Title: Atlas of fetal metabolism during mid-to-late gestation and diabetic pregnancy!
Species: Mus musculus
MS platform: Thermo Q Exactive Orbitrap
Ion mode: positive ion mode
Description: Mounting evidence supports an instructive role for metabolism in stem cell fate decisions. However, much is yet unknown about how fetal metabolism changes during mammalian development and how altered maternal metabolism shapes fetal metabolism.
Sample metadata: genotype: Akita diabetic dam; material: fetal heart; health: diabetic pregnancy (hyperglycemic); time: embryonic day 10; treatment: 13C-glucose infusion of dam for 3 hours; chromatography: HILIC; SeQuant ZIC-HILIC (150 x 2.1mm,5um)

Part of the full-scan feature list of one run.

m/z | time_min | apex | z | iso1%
252.110 | 2.94 | 3.5e4 | - | -
240.102 | 2.99 | 1.6e5 | 1 | 23
158.082 | 2.99 | 1.2e5 | - | -
163.051 | 2.99 | 6.7e4 | - | -
281.296 | 2.99 | 5.4e4 | - | -
85.066 | 2.99 | 4.9e4 | - | -
124.040 | 3.04 | 2.3e5 | - | -
380.088 | 3.04 | 2.3e5 | - | -
228.269 | 3.04 | 7.4e4 | - | -
259.202 | 3.04 | 7.0e4 | - | -
168.066 | 3.04 | 6.4e4 | - | -
145.086 | 3.04 | 4.4e4 | - | -
178.108 | 3.04 | 4.1e4 | - | -
330.171 | 3.04 | 4.1e4 | - | -
117.103 | 3.04 | 3.3e4 | - | -
116.071 | 3.09 | 1.6e5 | - | -
188.162 | 3.09 | 8.0e4 | - | -
110.097 | 3.09 | 5.6e4 | - | -
385.343 | 3.09 | 5.3e4 | - | -
211.108 | 3.09 | 4.5e4 | - | -
280.139 | 3.09 | 4.3e4 | - | -
212.105 | 3.09 | 4.2e4 | - | -
253.264 | 3.09 | 3.5e4 | - | -
113.072 | 3.09 | 3.3e4 | - | -
177.092 | 3.09 | 3.2e4 | - | -
174.121 | 3.09 | 3.0e4 | - | -
212.062 | 3.14 | 6.1e4 | - | -
122.024 | 3.14 | 5.1e4 | - | -
174.088 | 3.14 | 4.0e4 | - | -
140.035 | 3.19 | 2.6e5 | - | -
317.150 | 3.19 | 8.3e4 | - | -
429.222 | 3.19 | 5.2e4 | - | -
245.113 | 3.19 | 4.9e4 | - | -
211.145 | 3.19 | 4.2e4 | - | -
238.129 | 3.19 | 4.1e4 | - | -
236.045 | 3.19 | 4.0e4 | - | -
219.019 | 3.24 | 1.8e5 | - | -
221.016 | 3.24 | 5.9e4 | - | -
378.072 | 3.24 | 5.5e4 | - | -
203.092 | 3.24 | 4.3e4 | - | -
241.001 | 3.24 | 3.3e4 | - | -
283.104 | 3.24 | 3.1e4 | - | -
271.275 | 3.29 | 2.2e5 | 1 | 18
277.176 | 3.29 | 9.4e4 | - | -
220.156 | 3.29 | 8.5e4 | - | -
136.062 | 3.29 | 7.9e4 | - | -
208.119 | 3.29 | 7.6e4 | - | -
180.102 | 3.29 | 4.9e4 | - | -
174.052 | 3.29 | 3.3e4 | - | -
186.124 | 3.29 | 2.8e4 | - | -
301.286 | 3.29 | 2.4e4 | - | -
234.151 | 3.35 | 1.2e5 | - | -
479.193 | 3.35 | 9.6e4 | - | -
190.050 | 3.35 | 8.2e4 | - | -
219.135 | 3.35 | 5.8e4 | - | -
271.115 | 3.35 | 3.5e4 | - | -
225.124 | 3.35 | 2.5e4 | - | -
372.079 | 3.35 | 2.3e4 | - | -
203.103 | 3.40 | 3.8e4 | - | -
261.029 | 3.40 | 3.0e4 | - | -
260.161 | 3.40 | 2.7e4 | - | -
258.074 | 3.45 | 8.2e4 | - | -
212.064 | 3.45 | 5.5e4 | - | -
224.090 | 3.45 | 3.9e4 | - | -
238.094 | 3.45 | 3.1e4 | - | -
105.954 | 3.45 | 2.2e4 | - | -
220.084 | 3.49 | 9.8e4 | - | -
258.109 | 3.49 | 9.1e4 | - | -
220.032 | 3.49 | 8.7e4 | - | -
220.207 | 3.49 | 8.4e4 | - | -
188.102 | 3.49 | 6.6e4 | - | -
118.050 | 3.49 | 5.3e4 | - | -
303.192 | 3.49 | 5.3e4 | - | -
269.101 | 3.49 | 4.0e4 | - | -
97.040 | 3.49 | 3.4e4 | - | -
220.139 | 3.49 | 3.0e4 | - | -
287.161 | 3.49 | 2.9e4 | - | -
220.145 | 3.49 | 2.1e4 | - | -
354.286 | 3.49 | 1.7e4 | - | -
461.211 | 3.55 | 8.1e4 | - | -
453.189 | 3.55 | 4.4e4 | - | -
167.071 | 3.55 | 4.0e4 | - | -
220.096 | 3.55 | 3.1e4 | - | -
158.043 | 3.55 | 3.1e4 | - | -
188.147 | 3.55 | 2.5e4 | - | -
217.083 | 3.55 | 2.4e4 | - | -
162.067 | 3.55 | 2.2e4 | - | -
236.114 | 3.55 | 1.9e4 | - | -
184.097 | 3.60 | 2.5e5 | 1 | 11
324.092 | 3.60 | 5.5e4 | - | -
240.072 | 3.60 | 3.5e4 | - | -
250.129 | 3.60 | 3.3e4 | - | -
215.103 | 3.60 | 2.3e4 | - | -
464.207 | 3.66 | 1.3e5 | - | -
400.245 | 3.66 | 9.7e4 | - | -
220.110 | 3.66 | 8.1e4 | - | -
246.115 | 3.66 | 7.8e4 | - | -
137.059 | 3.66 | 7.1e4 | - | -
277.122 | 3.66 | 4.9e4 | - | -
134.028 | 3.66 | 4.8e4 | - | -
221.116 | 3.66 | 4.5e4 | - | -
156.041 | 3.66 | 4.2e4 | - | -
212.106 | 3.66 | 4.1e4 | - | -
220.073 | 3.66 | 3.4e4 | - | -
140.071 | 3.66 | 3.3e4 | - | -
220.133 | 3.66 | 3.2e4 | - | -
167.046 | 3.66 | 3.0e4 | - | -
127.016 | 3.66 | 2.9e4 | - | -
147.076 | 3.66 | 2.8e4 | - | -
347.150 | 3.66 | 2.5e4 | - | -
98.024 | 3.66 | 2.0e4 | - | -
212.052 | 3.66 | 1.9e4 | - | -
196.064 | 3.71 | 2.4e5 | - | -
323.182 | 3.71 | 1.5e5 | 1 | 16
257.223 | 3.71 | 1.0e5 | - | -
301.188 | 3.71 | 8.0e4 | - | -
114.056 | 3.71 | 6.5e4 | - | -
355.173 | 3.71 | 6.0e4 | - | -
446.197 | 3.71 | 3.4e4 | - | -
138.022 | 3.71 | 2.7e4 | - | -
218.046 | 3.71 | 2.7e4 | - | -
182.057 | 3.71 | 2.6e4 | - | -
390.224 | 3.71 | 2.5e4 | - | -
234.171 | 3.71 | 2.1e4 | - | -
220.101 | 3.71 | 2.1e4 | - | -
180.087 | 3.76 | 4.6e4 | - | -
90.056 | 3.76 | 4.3e4 | - | -
165.076 | 3.76 | 3.9e4 | - | -
486.189 | 3.76 | 2.2e4 | - | -
156.066 | 3.76 | 2.0e4 | - | -
519.250 | 3.81 | 2.4e5 | 1 | 28
333.177 | 3.81 | 1.2e5 | - | -
115.087 | 3.81 | 9.6e4 | - | -
220.203 | 3.81 | 7.3e4 | - | -
212.014 | 3.81 | 6.4e4 | - | -
212.084 | 3.81 | 6.2e4 | - | -
114.034 | 3.81 | 5.9e4 | - | -
168.033 | 3.81 | 4.4e4 | - | -
186.077 | 3.81 | 3.7e4 | - | -
220.163 | 3.81 | 3.6e4 | - | -
114.063 | 3.81 | 3.5e4 | - | -
192.087 | 3.81 | 3.5e4 | - | -
114.070 | 3.81 | 3.3e4 | - | -
272.161 | 3.81 | 3.2e4 | - | -
296.198 | 3.81 | 3.1e4 | - | -
296.090 | 3.81 | 3.1e4 | - | -
465.211 | 3.81 | 3.1e4 | - | -
402.261 | 3.81 | 2.7e4 | - | -
114.084 | 3.81 | 2.6e4 | - | -
277.200 | 3.81 | 2.2e4 | - | -
230.159 | 3.81 | 1.9e4 | - | -
215.140 | 3.86 | 1.8e5 | 1 | 15
199.157 | 3.86 | 1.3e5 | 2 | 32
200.238 | 3.86 | 1.1e5 | - | -
325.155 | 3.86 | 8.5e4 | - | -
182.103 | 3.86 | 8.1e4 | - | -
382.307 | 3.86 | 6.9e4 | - | -
125.060 | 3.86 | 6.6e4 | - | -
302.139 | 3.86 | 5.4e4 | - | -
227.126 | 3.86 | 4.9e4 | - | -
175.108 | 3.86 | 4.2e4 | - | -
245.186 | 3.86 | 3.7e4 | - | -
136.049 | 3.86 | 3.4e4 | - | -
320.270 | 3.86 | 2.6e4 | - | -
541.232 | 3.86 | 2.2e4 | - | -
173.093 | 3.86 | 2.1e4 | - | -
115.124 | 3.86 | 2.1e4 | - | -
126.067 | 3.86 | 2.0e4 | - | -
117.066 | 3.86 | 1.8e4 | - | -
434.040 | 3.86 | 1.7e4 | - | -
339.159 | 3.92 | 6.3e4 | - | -
303.135 | 3.92 | 4.2e4 | - | -
114.063 | 3.92 | 3.5e4 | - | -
331.187 | 3.92 | 3.0e4 | - | -
317.208 | 3.92 | 1.9e4 | - | -
300.121 | 3.92 | 1.9e4 | - | -
422.233 | 3.92 | 1.7e4 | - | -
166.073 | 3.97 | 1.6e5 | - | -
148.134 | 3.97 | 1.5e5 | - | -
124.087 | 3.97 | 1.1e5 | - | -
115.064 | 3.97 | 6.9e4 | - | -
328.140 | 3.97 | 5.9e4 | - | -
218.103 | 3.97 | 5.5e4 | - | -
114.035 | 3.97 | 4.5e4 | - | -
179.092 | 3.97 | 4.2e4 | - | -
243.207 | 3.97 | 4.1e4 | - | -
361.141 | 3.97 | 3.0e4 | - | -
196.119 | 3.97 | 2.7e4 | - | -
143.082 | 3.97 | 2.5e4 | - | -
209.202 | 3.97 | 2.5e4 | - | -
114.080 | 3.97 | 2.3e4 | - | -
448.176 | 3.97 | 1.9e4 | - | -
178.036 | 3.97 | 1.7e4 | - | -
385.198 | 4.03 | 1.2e5 | - | -
237.087 | 4.03 | 1.2e5 | - | -
185.058 | 4.03 | 1.2e5 | - | -
226.083 | 4.03 | 9.6e4 | - | -
166.111 | 4.03 | 5.9e4 | - | -
323.164 | 4.03 | 5.5e4 | - | -
166.059 | 4.03 | 5.4e4 | - | -
493.197 | 4.03 | 4.9e4 | - | -
442.365 | 4.03 | 4.8e4 | - | -
282.182 | 4.03 | 4.7e4 | - | -
151.076 | 4.03 | 4.0e4 | - | -
131.050 | 4.03 | 3.6e4 | - | -
166.098 | 4.03 | 3.5e4 | - | -
154.050 | 4.03 | 3.5e4 | - | -
372.286 | 4.03 | 3.0e4 | - | -
652.377 | 4.03 | 3.0e4 | - | -
501.239 | 4.03 | 2.8e4 | - | -
447.359 | 4.03 | 2.7e4 | - | -
189.096 | 4.03 | 2.7e4 | - | -
329.085 | 4.03 | 2.3e4 | - | -
193.134 | 4.03 | 2.2e4 | - | -
212.055 | 4.03 | 2.2e4 | - | -
171.077 | 4.03 | 2.0e4 | - | -
189.088 | 4.03 | 2.0e4 | - | -
180.033 | 4.08 | 2.7e5 | - | -
332.171 | 4.08 | 2.7e5 | - | -
377.175 | 4.08 | 2.4e5 | 1 | 16
298.115 | 4.08 | 8.0e4 | - | -
226.106 | 4.08 | 7.0e4 | - | -
167.084 | 4.08 | 6.9e4 | - | -
369.203 | 4.08 | 6.6e4 | - | -
404.219 | 4.08 | 6.5e4 | - | -
309.193 | 4.08 | 6.4e4 | - | -
149.060 | 4.08 | 6.2e4 | - | -
117.103 | 4.08 | 5.8e4 | - | -
103.055 | 4.08 | 5.8e4 | - | -
331.166 | 4.08 | 5.5e4 | - | -
325.188 | 4.08 | 5.5e4 | - | -
276.145 | 4.08 | 5.3e4 | - | -
299.197 | 4.08 | 4.9e4 | - | -
188.069 | 4.08 | 4.6e4 | - | -
324.130 | 4.08 | 4.0e4 | - | -
152.038 | 4.08 | 3.9e4 | - | -
325.177 | 4.08 | 3.8e4 | - | -
237.197 | 4.08 | 3.5e4 | - | -
205.048 | 4.08 | 3.3e4 | - | -
339.192 | 4.08 | 3.0e4 | - | -
212.117 | 4.08 | 2.7e4 | - | -
147.113 | 4.08 | 2.6e4 | - | -
802.385 | 4.08 | 2.1e4 | - | -
291.156 | 4.08 | 1.8e4 | - | -
131.071 | 4.08 | 1.7e4 | - | -
294.155 | 4.13 | 2.6e5 | 1 | 21
170.082 | 4.13 | 1.7e5 | 1 | 12
166.029 | 4.13 | 1.5e5 | 1 | 18
258.082 | 4.13 | 1.4e5 | - | -
166.073 | 4.13 | 9.7e4 | - | -
166.142 | 4.13 | 8.8e4 | - | -
302.160 | 4.13 | 8.2e4 | - | -
353.208 | 4.13 | 7.9e4 | - | -
150.077 | 4.13 | 7.4e4 | - | -
289.176 | 4.13 | 6.2e4 | - | -
149.081 | 4.13 | 4.8e4 | - | -
406.135 | 4.13 | 4.6e4 | - | -
222.170 | 4.13 | 4.5e4 | - | -
353.172 | 4.13 | 4.3e4 | - | -
328.178 | 4.13 | 4.1e4 | - | -
257.085 | 4.13 | 3.3e4 | - | -
166.056 | 4.13 | 3.2e4 | - | -
300.175 | 4.13 | 3.1e4 | - | -
71.050 | 4.13 | 2.9e4 | - | -
266.140 | 4.13 | 2.8e4 | - | -
190.087 | 4.13 | 2.3e4 | - | -
212.150 | 4.13 | 2.2e4 | - | -
476.231 | 4.13 | 1.9e4 | - | -
298.167 | 4.19 | 1.9e5 | - | -
159.063 | 4.19 | 1.7e5 | - | -
446.220 | 4.19 | 1.0e5 | - | -
101.060 | 4.19 | 9.8e4 | - | -
166.109 | 4.19 | 7.2e4 | - | -
297.171 | 4.19 | 5.1e4 | - | -
270.155 | 4.19 | 5.0e4 | - | -
303.123 | 4.19 | 4.5e4 | - | -
210.051 | 4.19 | 4.4e4 | - | -
384.204 | 4.19 | 3.8e4 | - | -
280.145 | 4.19 | 3.8e4 | - | -
210.074 | 4.19 | 3.5e4 | - | -
207.040 | 4.19 | 2.5e4 | - | -
263.037 | 4.19 | 1.6e4 | - | -
74.097 | 4.19 | 1.6e4 | - | -
281.141 | 4.24 | 1.7e5 | 1 | 11
114.056 | 4.24 | 1.6e5 | - | -
254.141 | 4.24 | 1.4e5 | 1 | 24
252.125 | 4.24 | 1.2e5 | - | -
227.140 | 4.24 | 6.5e4 | - | -
137.124 | 4.24 | 4.5e4 | - | -
253.145 | 4.24 | 4.0e4 | - | -
166.051 | 4.24 | 3.9e4 | - | -
261.121 | 4.24 | 2.6e4 | - | -
141.066 | 4.24 | 2.4e4 | - | -
156.030 | 4.24 | 1.9e4 | - | -
178.087 | 4.24 | 1.9e4 | - | -
265.140 | 4.30 | 6.1e4 | - | -
129.103 | 4.30 | 5.8e4 | - | -
302.126 | 4.30 | 5.6e4 | - | -
527.216 | 4.30 | 4.8e4 | - | -
237.114 | 4.30 | 4.5e4 | - | -
171.066 | 4.30 | 3.8e4 | - | -
293.153 | 4.30 | 3.4e4 | - | -
137.099 | 4.30 | 3.1e4 | - | -
303.228 | 4.30 | 3.1e4 | - | -
251.129 | 4.30 | 3.0e4 | - | -
208.099 | 4.30 | 2.8e4 | - | -
83.050 | 4.30 | 2.5e4 | - | -
153.055 | 4.30 | 2.2e4 | - | -
163.107 | 4.30 | 2.1e4 | - | -
275.161 | 4.30 | 1.4e4 | - | -
262.165 | 4.35 | 3.2e5 | 1 | 13
180.069 | 4.35 | 2.4e5 | 1 | 9
132.085 | 4.35 | 1.1e5 | - | -
187.116 | 4.35 | 7.2e4 | - | -
367.235 | 4.35 | 4.6e4 | - | -
103.051 | 4.35 | 3.2e4 | - | -
212.110 | 4.35 | 2.4e4 | - | -
330.060 | 4.35 | 2.3e4 | - | -
169.061 | 4.35 | 1.5e4 | - | -
298.187 | 4.40 | 2.2e5 | 1 | 12
164.038 | 4.40 | 1.9e5 | - | -
268.176 | 4.40 | 1.9e5 | - | -
487.223 | 4.40 | 1.0e5 | 1 | 22
217.119 | 4.40 | 9.8e4 | - | -
412.236 | 4.40 | 9.2e4 | - | -
212.085 | 4.40 | 7.2e4 | - | -
372.150 | 4.40 | 5.5e4 | - | -
326.281 | 4.40 | 4.7e4 | - | -
368.209 | 4.40 | 3.7e4 | - | -
411.239 | 4.40 | 3.0e4 | - | -
438.198 | 4.40 | 2.8e4 | - | -
503.218 | 4.40 | 2.5e4 | - | -
183.042 | 4.40 | 2.5e4 | - | -
366.194 | 4.40 | 2.4e4 | - | -
316.153 | 4.40 | 2.4e4 | - | -
336.193 | 4.40 | 2.1e4 | - | -
166.098 | 4.40 | 2.0e4 | - | -
440.064 | 4.40 | 1.7e4 | - | -
200.176 | 4.45 | 1.1e5 | - | -
319.187 | 4.45 | 6.8e4 | - | -
132.110 | 4.45 | 6.7e4 | - | -
120.102 | 4.45 | 5.5e4 | - | -
235.081 | 4.45 | 4.9e4 | - | -
384.069 | 4.45 | 4.5e4 | - | -
351.159 | 4.45 | 3.3e4 | - | -
350.145 | 4.45 | 3.1e4 | - | -
159.028 | 4.45 | 3.0e4 | - | -
221.093 | 4.45 | 3.0e4 | - | -
72.082 | 4.45 | 2.8e4 | - | -
509.205 | 4.45 | 2.8e4 | - | -
311.128 | 4.45 | 2.7e4 | - | -
236.074 | 4.45 | 2.6e4 | - | -
285.181 | 4.45 | 2.6e4 | - | -
123.081 | 4.45 | 2.2e4 | - | -
197.114 | 4.51 | 1.7e5 | - | -
573.175 | 4.51 | 8.2e4 | 1 | 27
335.218 | 4.51 | 7.2e4 | - | -
420.181 | 4.51 | 4.7e4 | - | -
290.269 | 4.51 | 3.8e4 | - | -
231.171 | 4.51 | 3.3e4 | - | -
301.176 | 4.51 | 2.7e4 | - | -
319.223 | 4.51 | 2.5e4 | - | -
132.118 | 4.56 | 2.9e5 | - | -
132.142 | 4.56 | 2.9e5 | 1 | 7
132.061 | 4.56 | 2.4e5 | 1 | 9
146.081 | 4.56 | 2.2e5 | - | -
201.197 | 4.56 | 1.6e5 | - | -
132.107 | 4.56 | 1.5e5 | - | -
192.066 | 4.56 | 9.0e4 | - | -
231.075 | 4.56 | 8.8e4 | - | -
76.077 | 4.56 | 8.5e4 | - | -
342.312 | 4.56 | 6.9e4 | - | -
134.109 | 4.56 | 5.5e4 | - | -
413.374 | 4.56 | 4.0e4 | - | -
136.076 | 4.56 | 3.9e4 | - | -
268.166 | 4.56 | 3.6e4 | - | -
231.109 | 4.56 | 2.3e4 | - | -
132.085 | 4.61 | 2.5e5 | - | -
204.048 | 4.61 | 2.1e5 | - | -
204.134 | 4.61 | 1.7e5 | - | -
268.141 | 4.61 | 1.5e5 | - | -
204.131 | 4.61 | 1.3e5 | - | -
132.081 | 4.61 | 1.1e5 | - | -
340.296 | 4.61 | 7.5e4 | - | -
204.111 | 4.61 | 7.4e4 | - | -
205.121 | 4.61 | 7.0e4 | - | -
204.108 | 4.61 | 5.6e4 | - | -
127.124 | 4.61 | 5.4e4 | - | -
210.124 | 4.61 | 5.2e4 | - | -
768.401 | 4.61 | 4.4e4 | 1 | 46
176.066 | 4.61 | 3.6e4 | - | -
432.239 | 4.61 | 3.5e4 | - | -
256.097 | 4.61 | 3.1e4 | - | -
168.041 | 4.61 | 2.6e4 | - | -
432.180 | 4.61 | 2.6e4 | - | -
295.177 | 4.61 | 2.4e4 | - | -
132.108 | 4.67 | 1.8e5 | - | -
370.201 | 4.67 | 1.1e5 | 1 | 22
132.123 | 4.67 | 1.1e5 | - | -
126.078 | 4.67 | 1.1e5 | - | -
